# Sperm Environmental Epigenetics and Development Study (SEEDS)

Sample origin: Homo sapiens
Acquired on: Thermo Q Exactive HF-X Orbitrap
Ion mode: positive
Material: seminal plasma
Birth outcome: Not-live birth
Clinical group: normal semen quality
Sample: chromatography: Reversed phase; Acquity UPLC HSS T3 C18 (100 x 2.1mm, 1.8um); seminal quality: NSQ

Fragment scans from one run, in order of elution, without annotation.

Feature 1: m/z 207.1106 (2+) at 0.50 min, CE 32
        MZ         RA
   84.0445         48
   84.0808         66
   84.9597         15
   85.0280          5
   85.0837          5
  102.0550         40
  110.0714        100
  111.0745          6
  129.1023         18
  130.0500         39
  133.5838          5
  142.5896          4
  152.5922         13
  155.0930          6
  156.0763         12
  161.0119         10
  161.1043          8
  166.5902          6
  170.9439          7
  174.9731          7
  175.1031         16
  175.5983          6
  176.1180          7
  179.0216          6
  184.1083         26
  188.9551         33
  192.9844         32
  198.1054         14
  198.5996          5
  207.1095         24
  221.1430         17
  249.0887          4
  249.1432         13
  266.1674         11
  267.1047          5
  284.1739          8

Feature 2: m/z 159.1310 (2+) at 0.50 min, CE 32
        MZ         RA
   82.9471         13
   96.9627        100
   98.9420          9
  108.9265          6
  126.9371          9
  140.9526         24

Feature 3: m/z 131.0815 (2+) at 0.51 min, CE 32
        MZ         RA
   64.5628          9
   78.5603         16
   84.0808         31
   84.9272          5
   84.9597        100
   85.0844         14
   86.9428          7
   91.0523         11
  101.5629         15
  102.9376          7
  112.9219          4
  129.1017          8
  147.1130          4
  185.0923          5

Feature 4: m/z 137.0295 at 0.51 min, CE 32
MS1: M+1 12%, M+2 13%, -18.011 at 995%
        MZ         RA
   86.1070        100
  101.0084         90

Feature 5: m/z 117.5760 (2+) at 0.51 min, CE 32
        MZ         RA
   60.0447         12
   70.9797          7
   71.9519          4
   72.0807          5
   84.0809         25
   84.9597        100
  100.1121          9
  130.0867          8

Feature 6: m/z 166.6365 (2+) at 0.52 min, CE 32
        MZ         RA
   84.9597        100
  102.9703          5
  130.9652         13
  148.9761          5

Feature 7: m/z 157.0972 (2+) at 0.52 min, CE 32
        MZ         RA
   60.0559          4
   70.0652         22
   72.0807          4
   82.9283          2
   83.0604          2
   84.0808         16
   84.9438          7
   84.9595         12
   88.9524          5
   92.9497          4
   95.0601          3
  100.9388          7
  104.0657          6
  104.5667          2
  110.0714         30
  111.0767          8
  111.0921         40
  111.5799          2
  112.0872          5
  113.0915          2
  127.0711         12
  128.9337          5
  129.0870         33
  133.5902         12
  134.0909          2
  139.0726          2
  145.0825          3
  147.0509          2
  147.0980         12
  157.1008        100
  175.0916          2
  175.1209          3

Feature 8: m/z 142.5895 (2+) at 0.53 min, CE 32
        MZ         RA
   67.0543          7
   83.0422         18
   83.0606          4
   84.0808         29
   84.9442          8
   98.9594         15
  110.0714        100
  111.0743         10
  130.0859          7
  155.0929          5
  156.0774          6

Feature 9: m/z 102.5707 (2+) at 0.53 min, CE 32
        MZ         RA
   71.0728          4
   71.9520          8
   84.9598        100

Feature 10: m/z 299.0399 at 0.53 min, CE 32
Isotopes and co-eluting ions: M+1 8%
        MZ         RA
   56.9665          5
   73.0467          8
   84.0822          5
  109.9931          7
  142.9522          5
  157.0646          8
  160.9624          5
  165.0356          6
  167.0493          9
  170.9452         30
  174.8711          8
  185.0602         18
  187.0744          7
  188.9556         66
  203.0703         20
  206.9666         17
  213.0929          5
  214.0880          6
  226.1044          6
  238.0860         26
  239.1138          5
  240.1178          6
  251.0182          9
  253.0352         16
  254.0191          7
  254.8755         11
  256.0952         16
  265.0184         17
  267.0005         14
  269.0391          7
  271.0498         11
  280.8628          6
  281.0354        100
  282.0201          6
  283.0314         36
  285.0157          8

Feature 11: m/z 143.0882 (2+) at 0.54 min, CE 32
        MZ         RA
   66.9337          5
   67.0543          9
   83.0422         15
   84.0807         32
   84.9438         11
   98.9596         23
  110.0714        100
  111.0743         11
  130.0862          6
  155.0936          7
  156.0761          6

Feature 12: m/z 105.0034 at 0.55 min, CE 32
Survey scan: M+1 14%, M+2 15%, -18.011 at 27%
        MZ         RA
   60.0010          4
   68.9823        100
   86.9926         58
  105.0036         17

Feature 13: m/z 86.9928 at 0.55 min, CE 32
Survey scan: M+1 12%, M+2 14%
        MZ         RA
   68.9823        100
   86.9929         32

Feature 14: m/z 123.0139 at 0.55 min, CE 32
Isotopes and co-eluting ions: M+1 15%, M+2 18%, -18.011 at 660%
        MZ         RA
   58.6133         58
   71.3447         64
   80.3510         55
   95.0496        100

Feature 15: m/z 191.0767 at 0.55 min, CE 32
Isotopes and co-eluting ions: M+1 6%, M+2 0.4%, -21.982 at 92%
        MZ         RA
  122.9239          1
  191.0768        100

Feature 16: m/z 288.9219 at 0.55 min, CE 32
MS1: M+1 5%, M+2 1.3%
        MZ         RA
   90.9767        100
  106.9510          4
  220.9344         53

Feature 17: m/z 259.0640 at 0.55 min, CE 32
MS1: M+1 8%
        MZ         RA
  122.9247         25
  191.0768        100

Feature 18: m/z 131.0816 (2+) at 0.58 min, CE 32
        MZ         RA
   64.5627          8
   78.5604         15
   84.0808         49
   84.9595          5
   85.0844        100
   91.0520          6
  101.5631         14
  129.1016          9
  185.0930          5

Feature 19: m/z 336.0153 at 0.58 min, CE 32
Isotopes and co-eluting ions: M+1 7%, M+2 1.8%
        MZ         RA
  200.0406        100

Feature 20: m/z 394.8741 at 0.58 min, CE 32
        MZ         RA
  122.9247         44
  164.9303          6
  180.9044          6
  190.9135          5
  191.0769        100
  238.9666          8
  259.0664          5
  325.9985          8
  327.0611          4

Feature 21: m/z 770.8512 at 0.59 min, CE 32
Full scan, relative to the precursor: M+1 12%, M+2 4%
        MZ         RA
   90.9767         38
  122.9242          8
  158.9642         41
  191.0769         13
  200.0423          5
  207.0496          6
  226.9514        100
  294.9417          5
  350.8370          5
  362.9264         28
  430.9140         17

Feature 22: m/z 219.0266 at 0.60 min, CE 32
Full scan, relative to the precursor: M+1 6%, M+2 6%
        MZ         RA
   62.9819         10
   82.9449         42
   86.9930          8
   90.9767         14
  159.0505        100
  177.0611         55
  202.0565          7

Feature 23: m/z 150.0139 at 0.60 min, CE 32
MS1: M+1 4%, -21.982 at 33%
        MZ         RA
   62.9819         43
  120.0033        100
  150.0138         82

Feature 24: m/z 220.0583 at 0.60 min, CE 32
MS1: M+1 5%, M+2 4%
        MZ         RA
   62.9820         13
   82.9449          7
   84.0810          4
   86.9929          7
  159.0506         32
  160.0538        100
  177.0616         16
  178.0641         56
  203.0598          9

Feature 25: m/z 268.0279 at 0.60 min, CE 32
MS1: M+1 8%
        MZ         RA
  120.0034          5
  150.0140         29
  164.9300          6
  199.9921         39
  200.0416        100

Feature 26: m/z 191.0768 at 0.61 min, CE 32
        MZ         RA
   62.9820         13
  111.0274          7
  157.0328         10
  173.0300        100
  191.0772         94

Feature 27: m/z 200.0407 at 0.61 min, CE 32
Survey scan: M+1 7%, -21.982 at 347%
        MZ         RA
   62.9820          2
  117.9860          1
  200.0405        100

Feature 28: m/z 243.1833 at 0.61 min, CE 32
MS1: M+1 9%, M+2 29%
        MZ         RA
  104.1070        100

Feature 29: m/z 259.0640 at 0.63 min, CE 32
        MZ         RA
   86.0965          5
   87.1001          7
  104.1071         60
  105.1106        100
  124.9999         17
  126.0034          6
  184.0733          6
  185.0767          9

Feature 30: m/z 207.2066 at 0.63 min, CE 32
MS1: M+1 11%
        MZ         RA
   74.0597          6
  104.1071        100
  149.1649          4

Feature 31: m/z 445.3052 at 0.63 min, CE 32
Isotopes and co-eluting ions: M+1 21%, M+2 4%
        MZ         RA
  104.1070        100

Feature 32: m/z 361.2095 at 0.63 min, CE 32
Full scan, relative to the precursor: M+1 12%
        MZ         RA
  104.1070        100

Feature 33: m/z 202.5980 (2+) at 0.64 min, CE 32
        MZ         RA
   70.0288         17
   70.0652         40
   73.0398         11
   84.0445         79
   84.0809         32
   87.0554         32
   97.0401         11
   98.0236         21
  102.0551         10
  105.0556         17
  112.0868         79
  112.1120         58
  116.0709          9
  125.0346         13
  129.1004         22
  129.1384        100
  130.0503         34
  130.0831         11
  140.0699         10
  141.5632         13
  143.0452         22
  150.0188         84
  150.0765         20
  150.5686         18
  153.5633         34
  157.0609         10
  164.0741         33
  167.0449         11
  171.0400         19
  173.0796         16
  175.1191         67
  185.0555         22
  185.0932         16
  255.1088         19
  258.1450         21
  290.1454         18

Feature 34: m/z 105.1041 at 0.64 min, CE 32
        MZ         RA
   60.0447         48
   60.0812         60
   61.0783         14
   61.0844        100

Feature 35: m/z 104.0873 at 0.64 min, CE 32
        MZ         RA
   58.0653          9
   60.0810        100

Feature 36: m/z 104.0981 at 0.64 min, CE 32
        MZ         RA
   58.0656         10
   60.0811        100

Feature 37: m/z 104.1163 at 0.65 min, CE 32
        MZ         RA
   58.0654          8
   60.0810        100

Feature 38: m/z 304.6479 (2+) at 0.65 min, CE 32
        MZ         RA
   56.0498         13
   60.0447          5
   70.0656          4
   74.0601         61
   84.0445         22
   84.0809         23
  101.0714          4
  102.0552          9
  106.0501          7
  129.1023        100
  130.1055          5
  140.0699         15
  168.0651         12
  175.1191          6
  185.0924         12
  198.1228          7
  203.1023         48
  216.1347         30
  231.0972         15
  265.1162          8
  291.1634          8
  295.6405         14
  296.1413          5
  304.6477         14
  378.1985         43
  379.2014          5
  489.2247         11
  507.2369         10

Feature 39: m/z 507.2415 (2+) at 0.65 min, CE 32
        MZ         RA
   84.0808          6
   87.0554          3
   88.0393          4
  110.0714         42
  112.0870          2
  115.0867          3
  129.1022          8
  133.0611          2
  175.1189          3
  184.0719          2
  225.0975          2
  235.0814          4
  253.0926          8
  276.1650          2
  328.6585          7
  349.1257          3
  352.9727          3
  384.1961          2
  392.7066         25
  393.2088          8
  404.2312          5
  434.1871          3
  434.6843          3
  443.1941          7
  443.6973          3
  450.2201          3
  482.1619          2
  489.7268          3
  490.2183          3
  498.2387          9
  498.7296         17
  499.2290          6
  507.2420        100
  519.2504          5
  532.3190          7
  647.3461          9

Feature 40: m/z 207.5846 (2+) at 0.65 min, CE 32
        MZ         RA
   60.0447         15
   74.0601         15
   84.0444        100
   88.0757          6
  102.0552         11
  110.0715         22
  120.0656         29
  130.0499         17
  148.0601          5
  153.0664          7
  156.0772         25
  172.0610          9
  176.0815          6
  189.0873         16
  189.5743         14
  190.0701         10
  198.5788          7
  221.1036         19
  249.0980         34
  267.1088         32
  285.1182          5
